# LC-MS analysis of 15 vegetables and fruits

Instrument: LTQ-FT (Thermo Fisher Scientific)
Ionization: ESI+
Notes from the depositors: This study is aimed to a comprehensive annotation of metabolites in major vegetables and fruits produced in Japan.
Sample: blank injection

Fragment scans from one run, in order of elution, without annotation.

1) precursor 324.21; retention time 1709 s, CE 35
268.13 [31]
269.13 [100]

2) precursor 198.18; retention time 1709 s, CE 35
68.77 [45]
78.82 [21]
80.94 [55]
82.93 [100]
92.98 [33]
94.94 [44]
96.83 [95]
99.93 [32]
106.96 [72]
110.87 [38]
114.01 [38]
120.94 [55]
125.01 [27]
180.09 [23]

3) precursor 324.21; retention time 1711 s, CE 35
268.10 [100]

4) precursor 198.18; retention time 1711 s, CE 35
68.84 [44]
80.88 [56]
82.91 [100]
85.94 [24]
92.81 [32]
94.89 [43]
96.95 [78]
99.95 [28]
106.92 [45]
110.95 [26]
114.02 [33]
120.96 [61]
125.02 [19]
128.10 [20]

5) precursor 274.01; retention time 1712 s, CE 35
109.03 [25]
135.01 [30]
148.99 [88]
163.07 [42]
176.90 [21]
189.14 [43]
203.23 [75]
204.27 [25]
216.41 [17]
217.22 [45]
228.06 [40]
232.87 [88]
255.44 [17]
256.17 [100]

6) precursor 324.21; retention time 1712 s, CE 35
268.14 [30]
269.18 [100]

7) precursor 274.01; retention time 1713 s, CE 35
108.92 [24]
135.00 [29]
147.05 [37]
148.97 [41]
160.93 [25]
163.05 [96]
177.13 [28]
203.06 [77]
217.14 [100]
218.12 [41]
233.05 [62]
253.48 [33]
255.29 [83]
255.98 [56]

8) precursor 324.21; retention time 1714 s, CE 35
213.03 [4]
268.08 [36]
269.14 [100]

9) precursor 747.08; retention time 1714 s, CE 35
594.40 [100]
674.41 [38]
681.73 [19]
689.69 [44]
701.31 [48]
709.54 [49]

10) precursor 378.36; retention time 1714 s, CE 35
307.37 [6]
333.06 [100]
336.74 [9]
359.95 [5]
361.07 [16]

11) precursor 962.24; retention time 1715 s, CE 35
498.34 [64]
707.84 [100]
919.68 [78]

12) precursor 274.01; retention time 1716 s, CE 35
122.10 [15]
148.98 [53]
163.12 [73]
164.13 [27]
174.96 [16]
177.01 [13]
189.21 [37]
203.13 [36]
217.09 [63]
232.95 [100]
246.05 [14]
255.22 [58]
256.06 [80]
256.82 [15]

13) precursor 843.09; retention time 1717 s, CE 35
512.76 [21]
745.62 [8]
788.72 [100]
815.60 [14]

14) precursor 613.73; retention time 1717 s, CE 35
264.94 [15]
305.36 [15]
306.98 [53]
307.62 [26]
397.20 [37]
415.17 [19]
447.10 [13]
455.38 [42]
494.92 [30]
511.04 [14]
567.74 [21]
572.97 [15]
577.83 [14]
595.46 [100]

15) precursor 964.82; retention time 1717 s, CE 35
905.59 [23]
918.84 [99]
937.57 [100]
964.70 [56]

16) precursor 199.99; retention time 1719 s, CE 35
158.83 [100]
181.90 [10]

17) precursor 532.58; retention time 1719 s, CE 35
226.38 [6]
282.40 [100]
283.40 [21]
327.31 [8]
370.77 [9]
414.86 [7]
468.55 [10]
487.52 [8]
488.47 [9]
490.73 [22]
509.90 [9]
513.96 [28]
515.21 [60]
532.90 [19]

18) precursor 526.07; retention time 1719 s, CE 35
177.11 [31]
221.22 [65]
309.16 [33]
367.24 [51]
385.20 [100]
386.29 [36]
394.93 [42]
412.90 [33]
484.78 [45]
507.14 [46]
508.87 [98]
511.74 [75]
517.87 [57]
522.18 [92]

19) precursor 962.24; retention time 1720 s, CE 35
926.62 [100]
945.73 [45]
962.52 [42]

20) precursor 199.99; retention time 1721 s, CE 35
158.91 [100]
181.87 [9]

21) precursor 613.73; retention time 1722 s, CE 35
305.40 [54]
306.12 [56]
307.48 [59]
325.32 [100]
415.52 [43]
455.30 [48]
468.36 [94]
542.13 [49]
559.73 [88]
567.84 [57]
571.09 [89]
595.21 [53]
595.85 [64]
613.56 [78]

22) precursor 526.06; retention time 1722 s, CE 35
221.08 [46]
265.34 [18]
283.09 [36]
327.19 [100]
385.32 [30]
385.95 [18]
466.90 [32]
481.25 [42]
484.74 [17]
492.66 [47]
507.82 [31]
509.13 [51]
511.92 [12]
525.75 [14]

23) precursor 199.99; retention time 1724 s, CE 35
158.86 [100]
181.81 [12]

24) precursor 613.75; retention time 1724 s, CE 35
237.30 [35]
305.26 [97]
306.28 [27]
307.36 [100]
308.37 [47]
349.54 [63]
353.36 [40]
363.21 [28]
415.41 [51]
452.97 [59]
455.33 [58]
533.40 [50]
549.96 [55]
595.55 [40]

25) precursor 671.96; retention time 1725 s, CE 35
309.06 [36]
327.30 [64]
371.24 [36]
397.30 [47]
408.53 [30]
411.19 [30]
455.31 [33]
473.11 [26]
512.94 [75]
531.27 [31]
577.35 [44]
625.37 [100]
632.41 [83]
653.95 [48]

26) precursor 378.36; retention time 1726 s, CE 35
307.32 [5]
308.55 [6]
333.01 [100]
336.85 [19]
337.53 [4]
342.90 [5]
359.92 [9]
360.95 [8]

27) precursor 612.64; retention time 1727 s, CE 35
245.05 [8]
280.10 [10]
305.28 [100]
306.98 [15]
353.44 [7]
454.09 [8]
461.26 [11]
566.04 [7]
567.34 [18]
577.17 [11]
581.82 [12]
594.72 [14]
595.47 [13]
612.38 [23]

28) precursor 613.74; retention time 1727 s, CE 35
306.71 [67]
307.39 [100]
308.56 [42]
309.43 [20]
415.39 [19]
427.51 [16]
455.05 [58]
482.87 [17]
484.30 [19]
567.61 [44]
569.55 [29]
586.54 [47]
595.48 [23]
606.58 [28]

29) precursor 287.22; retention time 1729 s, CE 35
167.23 [7]
173.00 [8]
177.21 [11]
188.98 [16]
199.16 [20]
222.89 [10]
225.11 [11]
245.17 [13]
245.96 [11]
251.35 [11]
259.12 [12]
269.15 [100]
269.98 [11]
278.33 [8]

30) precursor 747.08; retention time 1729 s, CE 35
265.43 [16]
267.02 [37]
309.29 [40]
452.19 [100]
530.30 [27]
546.72 [35]
547.46 [52]
652.71 [18]
661.87 [39]
682.24 [29]
700.55 [35]
728.38 [37]
729.29 [11]

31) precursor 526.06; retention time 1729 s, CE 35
221.08 [28]
256.65 [28]
292.74 [20]
309.28 [26]
322.94 [30]
341.35 [29]
367.16 [100]
447.08 [22]
461.81 [25]
479.73 [16]
484.74 [19]
498.73 [24]
507.86 [43]
508.93 [86]

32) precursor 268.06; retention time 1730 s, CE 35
195.20 [14]
212.16 [100]
222.20 [17]
222.91 [20]
226.97 [92]
235.96 [13]
238.15 [9]
239.88 [35]
244.99 [14]
249.41 [22]
250.04 [83]
252.17 [28]
253.69 [19]
268.06 [19]

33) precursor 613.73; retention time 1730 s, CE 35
176.95 [31]
270.02 [18]
305.43 [44]
306.45 [23]
307.48 [100]
308.20 [13]
309.39 [27]
345.72 [17]
349.54 [99]
454.91 [65]
481.36 [29]
517.14 [41]
567.80 [41]
595.91 [21]

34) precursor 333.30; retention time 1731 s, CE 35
116.92 [45]
138.98 [20]
140.84 [20]
174.96 [28]
181.08 [9]
193.08 [100]
198.66 [45]
199.27 [21]
227.39 [13]
256.80 [35]
269.01 [9]
284.15 [14]
291.68 [12]
314.94 [45]

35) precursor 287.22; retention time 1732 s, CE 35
149.04 [19]
163.00 [23]
174.10 [10]
175.01 [9]
224.89 [20]
231.04 [19]
241.16 [10]
242.11 [14]
243.27 [11]
245.11 [9]
245.85 [23]
259.33 [13]
269.19 [100]
270.84 [31]

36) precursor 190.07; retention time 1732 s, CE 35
148.89 [100]
171.97 [9]

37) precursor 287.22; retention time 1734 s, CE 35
110.85 [14]
149.12 [18]
174.07 [15]
187.08 [14]
199.01 [14]
222.88 [14]
224.80 [25]
227.19 [26]
231.29 [15]
241.68 [14]
245.27 [50]
246.04 [15]
259.07 [17]
269.21 [100]

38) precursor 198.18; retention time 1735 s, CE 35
68.90 [41]
78.85 [27]
80.90 [56]
82.86 [84]
92.93 [45]
94.89 [43]
96.80 [100]
99.88 [32]
106.97 [55]
110.93 [30]
114.04 [35]
120.92 [45]
128.00 [26]
180.06 [25]

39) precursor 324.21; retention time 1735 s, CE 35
268.12 [34]
269.21 [100]
307.06 [4]

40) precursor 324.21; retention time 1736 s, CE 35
268.09 [100]

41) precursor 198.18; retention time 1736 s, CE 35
68.80 [46]
78.90 [24]
80.87 [40]
82.85 [100]
92.84 [42]
94.87 [40]
96.99 [86]
99.96 [42]
106.94 [42]
111.00 [37]
113.89 [38]
120.89 [46]
128.08 [30]
180.07 [37]

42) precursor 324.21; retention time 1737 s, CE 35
213.04 [4]
268.18 [42]
269.21 [100]
307.27 [6]

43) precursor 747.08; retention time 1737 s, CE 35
248.65 [41]
265.27 [67]
588.43 [31]
634.71 [39]
657.94 [29]
696.63 [35]
703.67 [100]
704.96 [59]
729.64 [86]

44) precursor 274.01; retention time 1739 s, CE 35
148.92 [84]
163.12 [77]
177.11 [43]
184.91 [31]
187.08 [46]
189.19 [56]
201.47 [30]
202.90 [42]
217.11 [44]
231.25 [32]
232.96 [76]
246.20 [31]
255.25 [72]
255.98 [100]

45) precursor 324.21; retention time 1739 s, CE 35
268.10 [33]
269.21 [100]
307.05 [5]

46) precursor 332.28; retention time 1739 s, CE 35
123.20 [11]
148.12 [11]
162.85 [8]
176.20 [9]
198.01 [16]
256.26 [13]
287.02 [15]
290.93 [19]
296.34 [8]
300.64 [10]
304.05 [8]
313.81 [100]
314.56 [14]
316.20 [12]

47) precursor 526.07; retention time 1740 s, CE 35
281.33 [32]
283.42 [13]
322.70 [26]
385.19 [17]
390.28 [14]
433.16 [33]
437.88 [49]
479.85 [34]
481.86 [41]
483.52 [17]
484.90 [24]
491.11 [18]
507.26 [19]
508.93 [100]

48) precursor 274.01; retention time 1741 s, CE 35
94.97 [34]
149.12 [37]
160.90 [32]
163.03 [62]
175.25 [66]
177.02 [41]
203.08 [60]
217.10 [99]
232.17 [42]
232.88 [43]
245.99 [23]
253.07 [23]
255.24 [83]
256.08 [100]

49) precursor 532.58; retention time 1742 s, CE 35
282.36 [100]
283.20 [15]
371.63 [5]
419.69 [6]
495.99 [6]
497.28 [9]
503.02 [4]
515.13 [20]
515.99 [6]
517.82 [4]
532.64 [10]

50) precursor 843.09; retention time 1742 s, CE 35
643.57 [48]
685.72 [44]
800.49 [36]
821.71 [100]

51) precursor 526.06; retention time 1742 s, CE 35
177.11 [35]
221.03 [31]
235.28 [27]
283.24 [37]
291.97 [22]
327.10 [100]
328.34 [33]
366.99 [60]
385.16 [62]
479.29 [27]
480.48 [32]
507.28 [88]
507.96 [82]
509.28 [25]

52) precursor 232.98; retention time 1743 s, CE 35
191.83 [100]
209.83 [15]
215.00 [5]
217.91 [16]

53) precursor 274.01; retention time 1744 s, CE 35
122.90 [20]
148.99 [38]
150.06 [17]
161.00 [19]
163.04 [52]
176.98 [21]
189.08 [23]
191.05 [24]
203.27 [35]
217.02 [39]
228.11 [20]
230.13 [19]
232.94 [17]
255.97 [100]

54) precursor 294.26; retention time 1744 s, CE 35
248.97 [100]
253.87 [5]
276.05 [8]

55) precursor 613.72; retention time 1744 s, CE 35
281.21 [16]
305.48 [15]
306.45 [67]
307.39 [100]
309.47 [34]
353.17 [21]
415.25 [13]
482.16 [13]
507.39 [19]
509.31 [49]
539.93 [14]
550.89 [49]
567.45 [67]
595.11 [22]

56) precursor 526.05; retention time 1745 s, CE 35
239.02 [60]
301.85 [48]
309.04 [68]
311.34 [44]
327.38 [63]
341.26 [77]
367.21 [88]
385.23 [76]
396.05 [76]
436.79 [50]
444.43 [53]
484.35 [61]
508.19 [84]
509.26 [100]

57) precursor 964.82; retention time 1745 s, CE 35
683.67 [100]
703.40 [91]
964.83 [52]

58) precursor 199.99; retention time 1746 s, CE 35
158.91 [100]
181.91 [12]

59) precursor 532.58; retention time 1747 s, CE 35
264.48 [16]
282.44 [100]
283.40 [14]
289.84 [42]
301.19 [10]
371.24 [15]
403.51 [17]
407.11 [13]
409.23 [11]
435.94 [12]
487.57 [12]
514.69 [17]
515.42 [27]
532.86 [63]

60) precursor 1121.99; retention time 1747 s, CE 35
665.88 [6]
667.02 [4]
678.08 [5]
777.90 [12]
779.12 [7]
790.03 [5]
878.02 [27]
878.92 [7]
889.92 [45]
890.92 [5]
970.02 [7]
989.94 [100]
991.04 [17]
1121.81 [34]

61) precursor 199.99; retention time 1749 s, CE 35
158.83 [100]
181.96 [10]

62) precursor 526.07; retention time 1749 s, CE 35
195.05 [31]
227.40 [28]
264.86 [24]
309.31 [100]
327.32 [80]
341.29 [37]
367.29 [42]
385.23 [21]
480.32 [23]
482.16 [44]
498.22 [63]
505.75 [29]
508.62 [98]
509.36 [37]

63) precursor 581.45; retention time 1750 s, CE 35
300.67 [66]
337.92 [88]
363.20 [42]
365.35 [23]
366.80 [31]
422.78 [44]
450.96 [84]
535.66 [44]
542.26 [100]
543.00 [25]
544.75 [44]
545.64 [44]
562.96 [20]
564.33 [67]

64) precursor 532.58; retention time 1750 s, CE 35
282.35 [100]
283.31 [10]
368.06 [4]
416.02 [4]
485.91 [10]
487.01 [5]
504.92 [5]
514.38 [15]
515.45 [21]
532.64 [11]

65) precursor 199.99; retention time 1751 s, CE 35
158.87 [100]
181.87 [14]

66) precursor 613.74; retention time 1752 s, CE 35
233.78 [6]
278.91 [13]
307.37 [100]
327.01 [5]
349.42 [9]
353.27 [10]
386.19 [7]
455.26 [17]
486.92 [8]
567.42 [21]
572.45 [5]
578.06 [14]
593.02 [19]
595.98 [24]

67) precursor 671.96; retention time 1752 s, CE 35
283.58 [21]
309.16 [23]
326.70 [38]
352.38 [42]
371.02 [42]
397.01 [18]
415.20 [27]
473.27 [86]
512.71 [69]
624.96 [52]
631.04 [44]
643.53 [100]
653.53 [64]
654.61 [60]

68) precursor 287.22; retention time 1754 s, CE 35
109.12 [12]
158.98 [16]
175.14 [18]
177.07 [15]
199.09 [32]
222.91 [17]
225.02 [11]
241.22 [12]
242.24 [17]
245.98 [21]
259.13 [30]
269.08 [100]
269.95 [12]
270.86 [14]

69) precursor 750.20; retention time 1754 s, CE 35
569.29 [33]
592.45 [25]
611.38 [24]
624.71 [38]
676.33 [100]
683.18 [45]
696.55 [73]
703.61 [36]
708.58 [24]
713.62 [66]
721.75 [30]
732.39 [21]
733.00 [80]
749.82 [75]

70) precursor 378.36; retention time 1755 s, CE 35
187.07 [4]
333.11 [100]
336.94 [13]
360.22 [13]
361.08 [7]

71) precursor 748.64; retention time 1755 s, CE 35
459.43 [53]
685.70 [25]
703.77 [31]
709.40 [43]
712.80 [29]
730.81 [88]
731.68 [26]
744.28 [100]

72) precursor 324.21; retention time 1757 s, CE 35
268.13 [100]

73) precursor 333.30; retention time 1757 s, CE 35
97.05 [8]
116.84 [35]
138.93 [9]
140.89 [37]
174.89 [7]
193.02 [100]
198.70 [24]
237.31 [9]
256.79 [15]
287.18 [22]
290.36 [7]
291.98 [22]
305.10 [14]
314.95 [41]

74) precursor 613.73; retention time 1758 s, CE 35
204.76 [10]
265.23 [21]
305.55 [9]
306.51 [16]
307.31 [100]
308.46 [15]
311.09 [10]
321.66 [25]
349.44 [11]
397.00 [11]
455.18 [19]
473.07 [9]
488.88 [10]
527.71 [15]

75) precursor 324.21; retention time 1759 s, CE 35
268.08 [100]

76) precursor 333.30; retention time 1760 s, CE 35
100.89 [6]
117.00 [33]
139.06 [9]
140.75 [18]
175.00 [8]
193.03 [100]
198.62 [7]
246.90 [6]
257.01 [17]
284.12 [8]
287.16 [13]
289.24 [9]
292.08 [10]
315.13 [47]

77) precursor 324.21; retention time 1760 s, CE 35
268.10 [30]
269.14 [100]
307.05 [5]

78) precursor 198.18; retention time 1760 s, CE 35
66.81 [22]
68.90 [55]
80.90 [46]
82.84 [100]
92.94 [58]
94.91 [50]
96.87 [99]
99.90 [21]
106.96 [59]
110.94 [44]
114.02 [28]
120.99 [46]
124.97 [33]
128.03 [25]

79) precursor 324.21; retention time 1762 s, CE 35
268.10 [100]

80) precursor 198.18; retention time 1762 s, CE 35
68.81 [40]
78.85 [24]
80.87 [44]
82.83 [100]
92.92 [31]
94.88 [44]
96.88 [85]
106.93 [56]
110.98 [30]
113.98 [28]
121.03 [48]
127.97 [24]
163.01 [19]
180.07 [19]

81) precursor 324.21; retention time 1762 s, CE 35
268.16 [42]
269.16 [100]

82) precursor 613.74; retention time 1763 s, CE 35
259.15 [17]
306.67 [81]
307.49 [73]
308.21 [48]
309.36 [15]
325.31 [16]
333.37 [49]
397.26 [20]
415.21 [44]
455.09 [100]
471.04 [63]
489.71 [28]
567.46 [55]
595.71 [34]

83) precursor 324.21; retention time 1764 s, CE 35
268.11 [25]
269.13 [100]
307.11 [4]

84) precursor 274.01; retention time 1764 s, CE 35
149.02 [46]
161.17 [15]
162.95 [48]
164.01 [26]
178.16 [20]
186.04 [18]
189.04 [22]
203.32 [46]
204.18 [18]
217.25 [15]
218.19 [15]
232.84 [87]
255.62 [100]
256.28 [19]

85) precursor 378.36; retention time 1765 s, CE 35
333.16 [100]
336.76 [5]
360.90 [18]

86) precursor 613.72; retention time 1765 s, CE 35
221.00 [33]
307.45 [79]
382.29 [37]
397.42 [90]
415.23 [34]
441.30 [37]
454.78 [43]
479.55 [36]
483.89 [49]
567.54 [34]
568.33 [36]
593.12 [27]
595.26 [81]
596.86 [100]

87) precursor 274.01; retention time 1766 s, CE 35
149.06 [34]
150.96 [12]
160.96 [11]
163.17 [30]
164.19 [22]
173.07 [12]
175.03 [23]
189.03 [13]
191.16 [15]
203.11 [19]
217.24 [37]
229.18 [16]
232.81 [49]
255.79 [100]

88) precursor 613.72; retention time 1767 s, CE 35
277.31 [13]
304.84 [12]
307.32 [100]
308.05 [25]
343.03 [9]
357.03 [9]
397.22 [13]
455.12 [35]
543.55 [16]
550.04 [9]
572.80 [13]
578.66 [17]
596.57 [17]
613.49 [25]

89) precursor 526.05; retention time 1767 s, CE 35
176.89 [33]
220.82 [49]
253.08 [34]
272.83 [31]
327.13 [97]
367.23 [100]
405.72 [39]
410.13 [37]
445.83 [37]
466.07 [36]
481.01 [74]
507.91 [33]
508.79 [43]
509.44 [80]

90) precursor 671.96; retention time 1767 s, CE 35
408.61 [25]
415.28 [48]
455.13 [37]
506.12 [46]
531.08 [29]
546.82 [34]
568.16 [24]
578.62 [26]
619.77 [22]
627.91 [25]
635.18 [37]
654.15 [88]
662.16 [100]
671.68 [58]

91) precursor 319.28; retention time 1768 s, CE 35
116.83 [17]
120.94 [10]
140.94 [10]
150.99 [9]
179.02 [100]
190.96 [9]
229.30 [7]
256.87 [15]
257.99 [8]
269.49 [8]
277.80 [27]
291.92 [8]
300.78 [37]
301.48 [18]
